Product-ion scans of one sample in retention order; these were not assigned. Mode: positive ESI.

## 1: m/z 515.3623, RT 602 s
peakList = [(84.0444, 100), (89.0620, 52), (98.9845, 45), (111.1187, 44), (187.1470, 32), (187.1675, 39), (277.9110, 42), (283.2580, 38), (355.1987, 38), (435.3554, 32), (469.3194, 67), (471.3151, 32), (472.9968, 44), (512.4978, 32)]

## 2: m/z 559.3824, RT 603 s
peakList = [(87.0455, 13), (124.0858, 9), (128.0740, 6), (273.2212, 7), (324.9232, 6), (387.0890, 6), (456.3996, 5), (457.8344, 9), (515.3364, 7), (555.7440, 8), (556.4341, 16), (557.3617, 17), (557.4202, 12), (559.3792, 100)]

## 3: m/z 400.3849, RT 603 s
peakList = [(97.0198, 8), (184.1786, 7), (195.1856, 10), (199.0713, 6), (311.2944, 100), (312.2580, 10), (312.2968, 36), (398.3633, 6), (398.4229, 10)]

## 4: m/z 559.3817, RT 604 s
peakList = [(87.0456, 22), (124.0850, 8), (227.1380, 6), (299.1483, 9), (421.3613, 6), (457.2672, 7), (469.3238, 6), (515.3206, 17), (554.8041, 6), (556.3606, 11), (557.2542, 8), (557.4089, 16), (557.5094, 14), (559.3842, 100)]

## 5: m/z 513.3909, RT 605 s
peakList = [(80.0488, 17), (95.0843, 16), (111.1182, 18), (121.1019, 20), (134.0290, 17), (147.0413, 20), (273.2030, 25), (510.3857, 42), (511.1612, 22), (511.2478, 18), (511.3994, 17), (511.4829, 23), (511.8169, 17), (513.3851, 100)]

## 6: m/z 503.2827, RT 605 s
peakList = [(185.1886, 5), (272.0465, 6), (340.1710, 5), (399.2407, 14), (457.2788, 18), (458.2828, 4), (459.2089, 5), (459.2772, 7), (483.1643, 5), (500.4498, 7), (501.3387, 13), (501.3775, 9), (503.2823, 100)]

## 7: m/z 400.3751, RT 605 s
peakList = [(186.0615, 5), (235.1087, 5), (245.2240, 4), (295.1806, 6), (296.1890, 6), (297.1689, 7), (311.2941, 86), (312.2949, 25), (341.2422, 5), (357.0016, 9), (398.2921, 5), (398.3612, 8), (398.3990, 12), (400.3795, 100)]

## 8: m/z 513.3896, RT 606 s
peakList = [(98.9803, 9), (121.0991, 8), (133.0831, 10), (147.0397, 15), (183.2179, 16), (282.2916, 10), (298.1725, 10), (444.9674, 13), (510.3137, 9), (510.4086, 22), (511.2781, 7), (511.3109, 8), (511.3908, 8), (513.3881, 100)]

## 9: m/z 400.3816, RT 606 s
peakList = [(95.0867, 9), (116.0364, 11), (187.1361, 8), (300.1616, 6), (309.2849, 10), (311.2956, 74), (312.2986, 18), (340.1018, 7), (398.3335, 10), (398.3690, 8), (400.3779, 100)]

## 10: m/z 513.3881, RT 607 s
peakList = [(85.1014, 15), (111.1150, 15), (133.0228, 14), (147.0393, 65), (157.1183, 11), (227.0706, 12), (274.2764, 12), (469.4545, 15), (486.5542, 12), (486.8842, 14), (510.3733, 12), (510.4156, 15), (511.3915, 15), (513.3939, 100)]

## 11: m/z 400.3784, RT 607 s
peakList = [(207.0120, 5), (234.9820, 7), (248.2602, 8), (280.2758, 7), (295.1972, 3), (309.2843, 6), (311.2933, 60), (312.2961, 15), (378.9967, 5), (383.2213, 4), (398.3910, 4), (400.3758, 100)]

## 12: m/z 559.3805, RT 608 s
peakList = [(87.0463, 9), (89.1140, 8), (163.0763, 5), (180.1050, 6), (205.1907, 7), (341.1888, 8), (514.4513, 6), (516.3112, 12), (522.2850, 7), (522.5496, 6), (557.3641, 7), (557.4376, 10), (557.4863, 10), (559.3818, 100)]

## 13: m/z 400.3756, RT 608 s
peakList = [(98.9844, 3), (199.0751, 4), (225.1064, 4), (291.2324, 4), (311.2960, 79), (312.3015, 11), (313.3024, 7), (314.2985, 4), (338.3340, 3), (398.3383, 5), (398.4277, 4), (400.3768, 100)]

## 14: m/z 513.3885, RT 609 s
peakList = [(124.1092, 14), (133.0224, 19), (145.0986, 10), (283.2867, 15), (327.2206, 10), (427.2655, 9), (444.9577, 10), (467.4182, 10), (475.4652, 10), (489.8005, 12), (490.8091, 10), (510.3997, 19), (511.3243, 10), (513.3940, 100)]

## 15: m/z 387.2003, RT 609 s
peakList = [(123.1196, 13), (163.1461, 8), (217.1939, 6), (268.7274, 14), (341.1964, 18), (384.8645, 6), (385.2122, 15), (385.2571, 18), (387.1971, 100)]

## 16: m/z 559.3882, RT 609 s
peakList = [(81.0745, 12), (87.0450, 12), (171.1308, 6), (184.0700, 7), (283.1591, 6), (287.2201, 5), (294.1438, 6), (319.2209, 5), (347.3272, 6), (432.2128, 7), (497.2916, 6), (511.3920, 6), (515.3228, 8), (559.3821, 100)]

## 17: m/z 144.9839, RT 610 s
peakList = [(121.9663, 100), (131.9602, 11), (144.9815, 31)]

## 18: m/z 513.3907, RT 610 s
peakList = [(133.0193, 11), (133.0840, 11), (157.1229, 10), (228.1956, 12), (243.2832, 9), (283.2672, 11), (284.2713, 9), (327.2033, 9), (353.1172, 10), (355.2061, 10), (425.3486, 9), (426.0047, 8), (511.4089, 13), (513.3875, 100)]

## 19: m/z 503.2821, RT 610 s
peakList = [(133.0821, 6), (242.1947, 5), (303.2977, 5), (346.2017, 4), (396.9691, 5), (400.2362, 5), (457.2735, 9), (458.2762, 4), (461.2343, 6), (483.3138, 5), (501.2704, 4), (501.3644, 8), (501.4238, 6), (503.2877, 100)]

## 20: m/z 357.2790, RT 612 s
peakList = [(109.0984, 11), (135.1139, 6), (147.1152, 11), (161.1299, 7), (191.1812, 6), (201.1705, 6), (209.1450, 6), (212.2398, 6), (247.1702, 10), (261.1848, 9), (276.2004, 6), (283.1866, 6), (355.2449, 10), (357.2818, 100)]

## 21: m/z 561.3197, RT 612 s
peakList = [(83.0844, 5), (85.0791, 8), (135.1143, 4), (284.2880, 6), (337.2863, 5), (373.2131, 6), (515.3298, 6), (516.3143, 10), (519.3306, 5), (530.5331, 4), (557.9949, 5), (559.3817, 100), (559.5211, 15), (561.3265, 71)]

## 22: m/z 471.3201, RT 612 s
peakList = [(168.1044, 61), (177.1132, 41), (267.1447, 78), (358.0485, 78), (425.3229, 48), (468.3559, 78), (469.2443, 96), (469.3261, 43), (469.4381, 100)]

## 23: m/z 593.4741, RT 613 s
peakList = [(87.0420, 4), (125.0837, 5), (162.0645, 4), (217.1877, 6), (227.2058, 5), (264.2750, 5), (309.3248, 5), (310.3103, 6), (345.1847, 4), (432.3872, 4), (491.1362, 6), (535.2730, 4), (591.3672, 12), (593.4764, 100)]

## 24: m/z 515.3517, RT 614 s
peakList = [(87.0435, 7), (143.1060, 4), (225.1101, 5), (229.1026, 5), (256.2596, 4), (499.2294, 5), (511.3548, 3), (512.3872, 3), (512.4221, 6), (512.4988, 6), (513.3838, 17), (513.5305, 4), (513.6255, 5), (515.3544, 100)]

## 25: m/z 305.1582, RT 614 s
peakList = [(181.0850, 11), (241.1568, 7), (265.1097, 7), (303.1046, 13), (305.1580, 100)]

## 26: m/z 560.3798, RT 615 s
peakList = [(85.1056, 27), (87.0481, 29), (111.1145, 44), (135.1193, 41), (175.1632, 31), (263.2436, 86), (278.2904, 26), (515.3312, 30), (531.3236, 37), (557.3724, 29), (557.4497, 27), (558.3715, 29), (558.4472, 25), (560.3780, 100)]

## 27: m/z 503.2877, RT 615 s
peakList = [(300.7855, 9), (369.2256, 7), (370.3470, 7), (388.1771, 7), (411.2643, 9), (414.2496, 7), (416.1994, 7), (457.2296, 7), (457.2690, 9), (500.5434, 9), (500.5872, 7), (501.2634, 12), (501.3328, 7), (503.2815, 100)]

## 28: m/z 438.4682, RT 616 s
peakList = [(87.0480, 12), (98.9835, 58), (150.1310, 7), (170.1533, 6), (186.2188, 11), (203.1246, 10), (216.9099, 11), (243.2377, 8), (269.3008, 11), (375.6678, 10), (436.3542, 6), (436.3957, 7), (436.4539, 7), (438.4651, 100)]

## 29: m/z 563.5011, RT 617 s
peakList = [(111.1163, 29), (125.0999, 11), (143.1075, 12), (179.1395, 11), (179.1808, 10), (245.2264, 11), (247.2432, 10), (263.2363, 19), (281.2508, 12), (282.2685, 9), (560.3752, 11), (560.5310, 10), (561.2778, 17), (561.3268, 100)]

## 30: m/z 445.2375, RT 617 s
peakList = [(220.1796, 14), (323.9962, 11), (353.2323, 11), (390.7113, 10), (399.2330, 34), (400.2431, 19), (439.4609, 8), (441.9757, 11), (442.4315, 11), (443.2614, 10), (443.3011, 100), (443.3311, 44), (443.4467, 15)]

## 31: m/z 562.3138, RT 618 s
peakList = [(127.0423, 11), (263.2284, 8), (275.2072, 7), (309.3114, 8), (310.3135, 8), (341.1984, 10), (400.3113, 8), (411.2688, 11), (458.2848, 9), (461.2672, 13), (515.3218, 44), (559.3766, 100), (559.5220, 17), (560.3859, 40)]

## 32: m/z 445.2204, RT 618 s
peakList = [(111.0816, 33), (174.1094, 35), (182.0184, 33), (183.0684, 33), (210.0955, 35), (352.6938, 38), (353.6765, 31), (377.2213, 51), (390.7186, 34), (399.2395, 30), (400.2416, 26), (443.2529, 36), (443.3004, 100), (443.3424, 47)]

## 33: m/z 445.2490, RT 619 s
peakList = [(137.1359, 6), (274.3297, 4), (284.1762, 7), (353.2348, 4), (361.1870, 5), (378.9831, 7), (383.4744, 7), (399.2375, 22), (400.2355, 6), (417.2321, 4), (427.3356, 5), (443.3029, 17), (443.3451, 14), (445.2446, 100)]

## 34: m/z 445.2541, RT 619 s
peakList = [(165.0899, 56), (205.0439, 35), (258.2243, 37), (399.2481, 37), (443.2972, 100), (443.3331, 79)]

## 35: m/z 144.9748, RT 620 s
peakList = [(121.9652, 100), (131.9584, 15)]

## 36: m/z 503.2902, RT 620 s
peakList = [(286.1778, 39), (290.8415, 32), (335.2179, 32), (343.2048, 67), (399.2231, 51), (411.2707, 47), (457.2801, 100), (494.5658, 39), (500.4024, 33), (501.3382, 86)]

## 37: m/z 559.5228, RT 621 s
peakList = [(87.0434, 30), (119.0853, 16), (125.0695, 11), (183.0390, 9), (253.1499, 10), (301.2068, 10), (312.3087, 11), (409.1606, 10), (414.3527, 10), (457.3857, 10), (515.3115, 56), (556.2593, 9), (556.5585, 11), (559.5146, 100)]

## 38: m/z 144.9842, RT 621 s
peakList = [(88.1107, 6), (121.9671, 100), (122.9664, 9), (131.9603, 15), (144.9820, 32)]

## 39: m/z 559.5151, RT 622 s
peakList = [(87.0444, 10), (165.0889, 5), (243.2719, 5), (245.2281, 5), (279.2257, 5), (294.9328, 5), (467.2124, 5), (473.7325, 5), (513.3669, 6), (515.2759, 6), (515.3247, 6), (540.4816, 6), (557.4402, 9), (559.5204, 100)]

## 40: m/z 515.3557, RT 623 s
peakList = [(177.1086, 5), (199.0549, 5), (229.2005, 6), (249.1434, 6), (324.0968, 4), (358.0557, 4), (435.3670, 4), (469.2839, 4), (470.3324, 4), (489.8038, 4), (512.2459, 5), (512.4329, 6), (513.3650, 5), (515.3579, 100)]

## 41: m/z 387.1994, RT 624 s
peakList = [(225.0470, 6), (297.2974, 7), (304.9826, 6), (317.1806, 7), (341.1840, 17), (341.2136, 11), (342.1957, 4), (366.9712, 6), (385.2573, 41), (387.2027, 100)]

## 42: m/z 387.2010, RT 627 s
peakList = [(123.0822, 7), (178.1156, 8), (341.1946, 18), (357.1793, 5), (363.1412, 8), (385.2455, 11), (385.2994, 6), (387.2010, 100)]

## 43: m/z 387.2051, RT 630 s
peakList = [(198.1049, 19), (283.1466, 23), (299.1344, 22), (341.1947, 62), (343.1917, 19), (385.1968, 19), (385.2538, 100)]

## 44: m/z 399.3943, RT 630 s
peakList = [(123.1184, 11), (135.1159, 16), (149.1364, 10), (191.1858, 10), (194.2124, 17), (205.1924, 19), (217.1889, 17), (259.2402, 10), (261.2725, 15), (283.2676, 17), (311.2934, 100), (312.2995, 69), (397.1153, 11), (399.3997, 50)]

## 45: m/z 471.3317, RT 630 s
peakList = [(162.9999, 7), (240.1723, 6), (283.1747, 5), (402.7266, 8), (446.2856, 5), (468.4294, 8), (468.4570, 10), (469.4196, 5), (471.3342, 100)]

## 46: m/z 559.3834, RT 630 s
peakList = [(88.0471, 8), (146.0889, 7), (159.1185, 8), (203.1265, 5), (337.3198, 5), (413.4103, 9), (434.0706, 7), (509.3957, 6), (515.3132, 13), (556.8411, 7), (557.3839, 8), (557.4547, 9), (557.5059, 10), (559.3813, 100)]

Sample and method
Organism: Homo sapiens
Mass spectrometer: maXis impact HD
Preparation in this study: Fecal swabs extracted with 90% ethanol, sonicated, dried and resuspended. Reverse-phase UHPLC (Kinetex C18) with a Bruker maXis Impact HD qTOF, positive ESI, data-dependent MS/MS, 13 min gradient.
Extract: 90% ethanol-water
Material: stool (fecal swab)
Method: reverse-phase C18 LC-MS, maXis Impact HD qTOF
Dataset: American Gut Phase 1 - Metabolomics
Repository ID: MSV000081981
